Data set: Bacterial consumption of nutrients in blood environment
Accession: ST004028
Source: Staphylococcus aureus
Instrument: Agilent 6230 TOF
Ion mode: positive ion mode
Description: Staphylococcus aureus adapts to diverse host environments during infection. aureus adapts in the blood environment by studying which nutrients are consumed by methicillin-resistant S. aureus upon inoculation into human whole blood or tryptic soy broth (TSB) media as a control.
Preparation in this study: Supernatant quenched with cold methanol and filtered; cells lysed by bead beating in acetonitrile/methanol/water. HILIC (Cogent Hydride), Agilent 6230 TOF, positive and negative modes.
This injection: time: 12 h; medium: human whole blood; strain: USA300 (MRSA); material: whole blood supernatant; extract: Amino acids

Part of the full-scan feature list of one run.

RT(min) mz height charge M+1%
10.14 152.123 2.4e4 - -
10.14 194.127 1.2e4 - -
10.14 103.135 1.2e4 - -
10.14 169.092 9.0e3 - -
10.18 84.914 6.7e3 - -
10.19 58.069 3.5e4 - -
10.19 186.229 2.4e4 - -
10.19 179.101 2.3e4 - -
10.19 133.092 2.2e4 - -
10.19 149.025 1.9e4 - -
10.19 258.908 1.9e4 - -
10.19 174.945 1.9e4 - -
10.19 108.085 1.7e4 - -
10.19 78.095 1.6e4 - -
10.19 129.107 1.6e4 - -
10.19 143.125 1.5e4 - -
10.19 326.896 1.1e4 - -
10.19 107.113 1.0e4 - -
10.24 149.134 1.9e4 - -
10.24 173.082 1.3e4 - -
10.26 96.924 7.5e3 - -
10.28 241.160 8.6e3 - -
10.31 520.344 8.4e3 - -
10.33 245.187 6.6e3 - -
10.34 322.197 7.6e3 - -
10.36 243.188 1.4e4 - -
10.36 285.001 1.2e4 - -
10.36 321.204 1.2e4 - -
10.36 429.317 9.6e3 - -
10.36 487.362 8.6e3 1 33
10.36 316.948 7.3e3 - -
10.38 263.019 2.0e4 - -
10.38 482.409 8.8e3 - -
10.38 338.931 8.0e3 - -
10.38 306.983 6.7e3 - -
10.39 300.974 2.0e4 - -
10.39 278.993 1.5e4 - -
10.39 322.957 1.2e4 - -
10.39 165.108 7.1e3 - -
10.41 88.110 2.2e4 - -
10.46 111.050 1.1e4 - -
10.46 61.084 6.8e3 - -
10.48 255.052 3.1e4 1 13
10.49 526.434 6.6e3 - -
10.51 194.126 1.6e4 - -
10.51 157.055 1.0e4 - -
10.54 424.363 6.5e3 - -
10.56 152.074 2.7e4 - -
10.59 147.098 2.6e4 - -
10.61 236.130 1.2e4 - -
10.63 355.286 8.1e3 - -
10.64 162.147 9.4e3 - -
10.64 305.164 7.1e3 - -
10.64 127.076 6.5e3 - -
10.66 298.134 2.4e4 1 26
10.66 214.057 1.5e4 2 18
10.66 427.103 1.3e4 - -
10.66 315.152 1.0e4 - -
10.68 61.045 1.3e4 - -
10.69 135.117 7.5e3 - -
10.71 277.142 1.4e4 - -
10.74 369.251 6.5e3 - -
10.76 224.085 8.4e3 - -
10.76 304.088 8.0e3 - -
10.76 380.343 7.8e3 - -
10.76 405.115 7.7e3 - -
10.78 405.119 9.2e3 - -
10.78 166.100 7.9e3 - -
10.78 401.133 7.8e3 - -
10.78 224.090 7.0e3 - -
10.79 189.057 3.0e4 - -
10.79 165.110 9.5e3 - -
10.79 447.150 8.9e3 - -
10.79 355.278 8.3e3 - -
10.79 293.177 7.5e3 - -
10.79 588.416 6.7e3 2 64
10.81 173.080 3.3e4 - -
10.81 178.128 3.0e4 - -
10.81 596.402 1.3e4 2 79
10.81 155.128 8.7e3 - -
10.81 424.293 7.3e3 - -
10.81 233.086 7.0e3 - -
10.81 311.137 6.9e3 - -
10.81 257.050 6.6e3 - -
10.83 305.168 7.8e3 - -
10.83 395.176 6.6e3 - -
10.84 265.181 1.2e4 - -
10.84 261.141 1.0e4 - -
10.84 244.207 8.3e3 - -
10.86 137.074 1.4e4 - -
10.86 157.054 1.1e4 - -
10.88 182.130 8.4e3 - -
10.89 144.985 3.4e4 - -
10.89 133.133 2.1e4 - -
10.91 283.096 1.1e4 - -
10.91 565.175 9.7e3 - -
10.91 165.107 9.3e3 - -
10.91 365.170 7.9e3 - -
10.93 277.145 2.0e4 - -
10.93 131.963 6.4e3 - -
